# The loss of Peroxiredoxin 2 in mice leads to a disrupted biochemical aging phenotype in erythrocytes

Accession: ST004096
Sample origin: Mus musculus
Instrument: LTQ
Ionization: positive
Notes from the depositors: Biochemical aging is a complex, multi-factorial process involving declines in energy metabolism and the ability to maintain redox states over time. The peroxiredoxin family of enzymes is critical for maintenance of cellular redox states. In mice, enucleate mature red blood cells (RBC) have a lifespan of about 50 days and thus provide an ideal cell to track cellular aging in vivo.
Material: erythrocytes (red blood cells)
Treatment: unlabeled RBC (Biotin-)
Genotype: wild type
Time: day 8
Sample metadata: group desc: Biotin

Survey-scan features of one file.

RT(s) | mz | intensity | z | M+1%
164 | 400.8 | 3.3e5 | 1 | 11
164 | 594.0 | 1.2e5 | 1 | 55
165 | 593.6 | 1.4e5 | - | -
165 | 398.1 | 9.8e4 | - | -
172 | 402.2 | 1.1e5 | 1 | 18
177 | 244.0 | 9.8e6 | 1 | 13
177 | 246.0 | 9.0e6 | 1 | 10
177 | 488.7 | 1.3e5 | 1 | 35
178 | 260.2 | 1.2e5 | 1 | 19
178 | 394.5 | 9.6e4 | - | -
179 | 197.1 | 1.0e5 | - | -
180 | 195.9 | 1.2e5 | - | -
180 | 446.2 | 9.5e4 | 1 | 15
186 | 299.1 | 7.5e5 | 1 | 18
186 | 561.1 | 7.3e4 | 1 | 26
188 | 394.4 | 7.5e4 | - | -
191 | 234.0 | 9.4e6 | 1 | 12
191 | 217.1 | 5.7e6 | 1 | 11
191 | 454.9 | 9.7e5 | 1 | 22
191 | 239.1 | 7.2e5 | 1 | 10
191 | 449.5 | 3.6e5 | 1 | 17
191 | 448.8 | 1.1e5 | - | -
191 | 275.9 | 8.7e4 | - | -
194 | 442.0 | 1.0e5 | 1 | 48
196 | 327.0 | 2.6e5 | 1 | 17
204 | 151.1 | 9.6e5 | 1 | 20
204 | 173.0 | 9.6e4 | - | -
213 | 199.0 | 3.4e6 | 1 | 15
213 | 204.1 | 5.7e5 | 1 | 18
213 | 198.0 | 1.2e7 | - | -
213 | 182.2 | 1.4e6 | 1 | 15
213 | 377.7 | 1.8e5 | - | -
213 | 579.0 | 8.5e4 | - | -
213 | 378.7 | 7.5e4 | - | -
214 | 181.1 | 5.7e6 | - | -
214 | 203.1 | 2.0e6 | - | -
214 | 180.2 | 9.5e5 | - | -
214 | 135.1 | 8.4e5 | - | -
214 | 136.2 | 2.0e5 | - | -
214 | 382.9 | 1.6e5 | - | -
214 | 360.7 | 1.5e5 | - | -
214 | 445.9 | 1.3e5 | - | -
214 | 383.8 | 1.0e5 | 1 | 34
214 | 219.1 | 7.6e4 | - | -
214 | 197.2 | 1.5e6 | - | -
214 | 417.2 | 1.2e5 | - | -
214 | 179.2 | 1.1e5 | - | -
214 | 423.1 | 8.4e4 | - | -
214 | 445.0 | 7.3e4 | - | -
214 | 202.1 | 2.0e5 | - | -
226 | 315.9 | 1.1e5 | 1 | 18
227 | 150.1 | 1.0e5 | - | -
229 | 254.0 | 9.6e4 | - | -
234 | 361.2 | 1.0e5 | 1 | 23
235 | 206.1 | 7.5e4 | - | -
236 | 288.2 | 3.0e6 | 1 | 18
239 | 169.1 | 7.9e4 | - | -
250 | 342.1 | 1.4e5 | 1 | 22
251 | 213.0 | 3.8e5 | 1 | 14
251 | 195.1 | 2.9e5 | - | -
251 | 217.1 | 1.3e5 | - | -
251 | 195.9 | 1.3e5 | - | -
251 | 254.0 | 7.8e4 | - | -
251 | 212.0 | 1.4e6 | - | -
251 | 394.5 | 8.5e4 | - | -
253 | 278.2 | 1.1e7 | 1 | 21
253 | 591.0 | 1.3e5 | - | -
254 | 450.2 | 6.0e5 | 1 | 21
254 | 455.2 | 5.2e5 | 1 | 25
256 | 666.2 | 2.0e5 | 1 | 40
258 | 302.2 | 8.7e4 | - | -
260 | 314.2 | 1.4e5 | 1 | 22
271 | 470.1 | 1.7e6 | 1 | 24
271 | 475.2 | 7.3e5 | 1 | 26
271 | 453.2 | 1.4e5 | 1 | 34
274 | 226.0 | 1.1e6 | - | -
274 | 227.0 | 3.0e5 | 1 | 16
274 | 209.1 | 1.7e5 | - | -
274 | 231.1 | 1.1e5 | - | -
275 | 490.0 | 6.6e5 | 1 | 26
275 | 316.3 | 5.7e5 | 1 | 17
275 | 495.1 | 1.6e5 | 1 | 22
276 | 388.2 | 1.0e5 | - | -
276 | 391.1 | 1.0e5 | 1 | 31
276 | 514.1 | 8.1e5 | 1 | 28
276 | 390.0 | 2.0e5 | - | -
276 | 389.0 | 1.8e5 | - | -
276 | 394.4 | 9.2e4 | - | -
277 | 333.0 | 8.9e4 | - | -
278 | 331.0 | 2.6e5 | - | -
278 | 332.0 | 1.6e5 | - | -
278 | 314.2 | 1.1e5 | - | -
278 | 336.2 | 8.2e4 | - | -
278 | 330.2 | 8.1e4 | - | -
278 | 315.2 | 7.7e4 | - | -
279 | 615.2 | 8.2e5 | 1 | 37
281 | 223.0 | 3.4e5 | 1 | 16
284 | 585.4 | 1.1e5 | 1 | 49
284 | 603.0 | 1.9e5 | 1 | 52
284 | 594.1 | 1.2e5 | - | -
